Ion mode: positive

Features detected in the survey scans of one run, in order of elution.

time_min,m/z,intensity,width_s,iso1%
2.48,687.324,8.0e3,3,55
2.48,471.208,7.9e3,2,-
2.48,218.151,6.6e3,21,-
2.48,477.565,1.4e4,2,98
2.48,301.118,8.6e3,4,14
2.48,471.217,7.8e3,3,-
2.49,490.212,5.5e3,1,72
2.49,477.556,1.7e4,2,83
2.49,384.772,9.1e3,2,42
2.49,505.264,5.6e3,2,97
2.49,424.896,5.3e3,2,80
2.50,174.021,1.4e4,2,-
2.50,779.856,6.0e3,3,79
2.50,771.865,5.5e3,2,73
2.50,520.239,1.8e4,3,81
2.50,760.882,1.3e4,3,91
2.51,465.234,7.6e3,2,-
2.51,269.126,1.6e4,2,-
2.52,298.041,6.5e4,1,-
2.52,279.092,5.6e4,1,12
2.52,241.978,4.0e4,2,-
2.52,362.885,3.0e4,2,-
2.52,88.951,2.9e4,1,-
2.52,316.052,2.3e4,1,-
2.52,198.939,2.0e4,1,-
2.52,188.917,1.3e4,3,-
2.52,318.875,1.2e4,1,-
2.52,120.080,1.1e4,3,-
2.52,101.950,7.1e3,64,-
2.52,77.037,6.5e3,2,-
2.52,167.012,1.7e4,125,-
2.52,585.374,1.2e4,2,31
2.52,139.017,9.7e3,124,-
2.52,364.184,6.1e3,2,-
2.53,402.418,7.0e3,2,-
2.53,490.212,6.1e3,2,-
2.53,407.218,5.6e3,3,-
2.53,617.321,5.5e3,2,34
2.53,765.368,4.5e4,2,75
2.53,523.232,3.9e4,2,82
2.53,392.677,3.7e4,2,38
2.53,392.928,2.9e4,2,-
2.53,517.908,1.1e4,2,89
2.53,535.882,9.4e3,2,73
2.53,402.166,8.9e3,2,-
2.53,784.344,8.0e3,2,84
2.53,488.284,5.8e3,2,-
2.54,295.128,1.2e4,2,18
2.54,594.803,1.0e4,2,68
2.54,517.912,9.2e3,2,103
2.54,126.990,5.4e3,10,-
2.54,396.872,4.6e4,2,59
2.54,263.138,6.7e3,3,-
2.54,409.520,6.4e3,2,-
2.54,195.088,6.1e3,2,-
2.54,126.994,5.3e3,3,-
2.55,130.158,9.8e3,3,-
2.55,820.910,5.3e3,2,-
2.56,255.945,1.3e4,12,-
2.56,560.255,6.7e3,2,83
2.56,257.975,5.7e3,11,-
2.56,327.200,5.1e4,2,11
2.56,344.227,3.1e4,2,15
2.56,350.183,1.2e4,3,-
2.56,365.153,7.5e3,2,-
2.57,481.222,8.4e3,3,-
2.57,653.330,6.0e3,2,-
2.57,378.158,6.9e3,2,52
2.58,547.760,1.6e4,2,20
2.58,463.910,1.1e4,2,66
2.58,491.752,6.7e3,2,-
2.58,372.218,5.9e3,3,46
2.58,526.041,6.5e3,2,-
2.58,118.122,6.4e3,5,-
2.58,526.296,6.3e3,2,-
2.58,372.222,5.6e3,3,48
2.59,358.201,1.0e4,2,-
2.59,246.170,2.5e4,2,12
2.59,583.277,2.0e4,2,52
2.59,363.161,5.4e3,2,-
2.60,456.233,7.8e3,2,-
2.60,827.922,6.2e4,2,126
2.60,828.422,5.7e4,2,-
2.60,621.445,3.3e4,2,-
2.60,770.732,3.3e4,2,-
2.60,660.918,3.2e4,2,-
2.60,710.509,2.7e4,2,-
2.60,660.633,2.6e4,2,-
2.60,621.200,2.5e4,2,62
2.60,621.578,2.4e4,1,-
2.60,661.062,2.2e4,2,-
2.60,679.072,2.1e4,3,-
2.60,679.212,2.1e4,2,-
2.60,993.705,1.9e4,2,-
2.60,771.064,1.9e4,2,-
2.60,578.307,1.7e4,2,-
2.60,834.412,1.6e4,3,78
2.60,578.433,1.6e4,2,-
2.60,661.201,1.4e4,2,-
2.60,679.360,1.4e4,2,-
2.60,678.934,1.4e4,3,-
2.60,993.911,1.4e4,2,-
2.60,578.179,1.3e4,2,54
2.60,660.489,1.2e4,2,-
2.60,670.920,1.2e4,3,-
2.60,578.554,1.1e4,3,-
2.60,770.406,1.1e4,2,59
2.60,715.646,1.0e4,2,-
2.60,679.499,9.5e3,2,-
2.60,715.208,9.3e3,2,-
2.60,621.068,9.0e3,2,-
2.60,994.106,8.9e3,2,-
2.60,782.571,8.7e3,2,-
2.60,594.310,8.2e3,3,-
2.60,594.440,8.1e3,2,-
2.60,792.577,6.5e3,2,-
2.60,777.231,6.4e3,3,-
2.60,678.784,6.1e3,3,-
2.60,578.051,5.9e3,2,-
2.60,695.070,5.8e3,2,-
2.60,594.564,5.3e3,2,-
2.60,777.062,5.3e3,2,74
2.61,710.367,5.8e4,2,-
2.61,660.780,3.6e4,3,-
2.61,621.322,3.4e4,2,-
2.61,709.648,2.8e4,2,50
2.61,770.570,2.5e4,3,114
2.61,827.756,2.1e4,2,-
2.61,993.507,2.0e4,2,-
2.61,828.756,1.8e4,2,-
2.61,792.079,1.6e4,2,-
2.61,993.900,1.5e4,3,-
2.61,715.360,1.4e4,2,-
2.61,993.302,1.4e4,2,36
2.61,678.926,1.3e4,3,-
2.61,578.425,1.3e4,2,-
2.61,834.245,1.3e4,2,124
2.61,791.905,1.2e4,2,86
2.61,715.503,1.1e4,3,-
2.61,670.782,8.6e3,2,-
2.61,671.066,8.6e3,2,-
2.61,621.823,8.5e3,2,-
2.61,924.475,7.3e3,2,-
2.61,782.403,7.3e3,1,101
2.61,661.348,7.2e3,2,-
2.61,642.481,6.4e3,2,-
2.61,715.784,6.3e3,3,-
2.61,642.629,6.3e3,2,-
2.61,516.289,5.6e3,2,-
2.61,452.730,5.6e3,3,56
2.61,993.103,5.4e3,2,-
2.61,749.227,5.3e3,2,118
2.61,925.086,5.3e3,2,-
2.61,207.149,1.2e4,2,-
2.61,671.776,6.5e3,2,66
2.62,448.187,1.9e4,3,61
2.62,403.891,9.0e3,3,69
2.62,605.833,6.3e3,2,-
2.62,745.419,1.1e4,2,-
2.62,392.189,6.5e3,2,-
2.62,574.494,5.3e3,2,-
2.63,383.897,1.2e4,2,69
2.63,442.593,7.0e3,2,78
2.63,456.848,6.4e3,2,-
2.63,575.341,8.1e3,2,60
2.63,677.497,7.0e3,2,-
2.63,677.644,6.9e3,2,-
2.63,677.354,6.1e3,2,-
2.63,733.845,5.6e3,2,76
2.64,246.167,1.1e4,2,-
2.64,310.201,7.6e3,2,-
2.64,363.208,6.2e3,2,-
2.64,363.459,5.6e3,2,-
2.64,725.898,5.4e3,2,51
2.65,350.113,1.4e4,2,-
2.66,325.190,3.1e4,2,22
2.66,371.226,2.8e4,2,17
2.66,594.107,9.9e3,2,-
2.66,593.704,7.2e3,3,-
2.66,594.311,6.3e3,2,-
2.67,388.253,5.5e4,2,15
2.67,255.942,1.2e4,5,-
2.67,593.912,1.1e4,2,-
2.67,519.764,7.3e3,2,68
2.67,409.181,6.4e3,2,-
2.67,362.241,5.3e3,3,-
2.67,667.095,8.4e3,2,-
2.67,666.842,5.8e3,3,118
2.67,494.273,5.4e3,3,-
2.67,706.370,5.3e3,2,-
2.68,687.318,1.1e4,2,70
2.68,272.936,7.8e3,5,-
2.68,699.349,6.5e3,2,47
2.69,417.452,2.5e4,2,43
2.69,417.702,2.0e4,2,-
2.69,814.917,1.5e4,2,79
2.69,537.612,8.4e3,2,67
2.69,377.145,7.3e3,2,-
2.69,672.350,6.4e3,2,80
2.69,617.360,3.2e4,2,25
